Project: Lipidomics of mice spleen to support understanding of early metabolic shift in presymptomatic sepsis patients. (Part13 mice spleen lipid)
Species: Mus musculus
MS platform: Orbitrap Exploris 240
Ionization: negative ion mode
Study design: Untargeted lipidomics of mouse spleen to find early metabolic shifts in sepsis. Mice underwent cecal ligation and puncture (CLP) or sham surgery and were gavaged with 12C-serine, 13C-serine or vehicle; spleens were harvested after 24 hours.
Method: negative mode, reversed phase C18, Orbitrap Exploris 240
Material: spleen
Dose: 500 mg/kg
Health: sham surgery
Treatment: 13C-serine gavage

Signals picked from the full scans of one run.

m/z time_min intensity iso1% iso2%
1094.150 13.38 3.8e5 - -
1099.162 13.38 3.1e5 - -
1160.164 13.38 2.2e5 - -
1115.058 13.38 2.0e5 - -
609.557 13.39 3.4e5 41 -
846.619 13.39 2.7e5 - -
1131.135 13.39 2.2e5 - -
792.612 13.40 1.1e6 50 12
1242.074 13.40 4.1e5 - -
1150.026 13.40 3.5e5 82 -
1251.105 13.40 3.2e5 124 100
201.071 13.40 3.0e5 - -
1174.196 13.40 2.8e5 - -
1132.137 13.40 2.6e5 - -
976.520 13.40 2.6e5 - -
1161.141 13.40 2.1e5 - -
1175.096 13.40 1.9e5 - -
1119.055 13.40 1.6e5 - -
846.562 13.41 1.4e6 42 17
953.124 13.41 7.0e5 75 72
843.659 13.41 6.8e5 51 -
1181.203 13.41 6.2e5 61 -
1170.083 13.41 6.2e5 96 104
1234.193 13.41 5.3e5 - -
908.533 13.41 4.9e5 - -
1084.152 13.41 4.5e5 - -
1224.182 13.41 4.4e5 - -
828.590 13.41 4.1e5 43 -
914.549 13.41 3.9e5 69 -
836.533 13.41 3.8e5 - -
1122.207 13.41 3.7e5 - -
221.025 13.41 3.6e5 - -
1095.148 13.41 3.4e5 110 96
870.563 13.41 3.1e5 - -
1184.201 13.41 2.9e5 - -
981.116 13.41 2.4e5 - -
227.492 13.41 2.1e5 - -
377.273 13.41 1.7e5 - -
221.843 13.41 1.6e5 - -
802.575 13.42 1.5e6 54 -
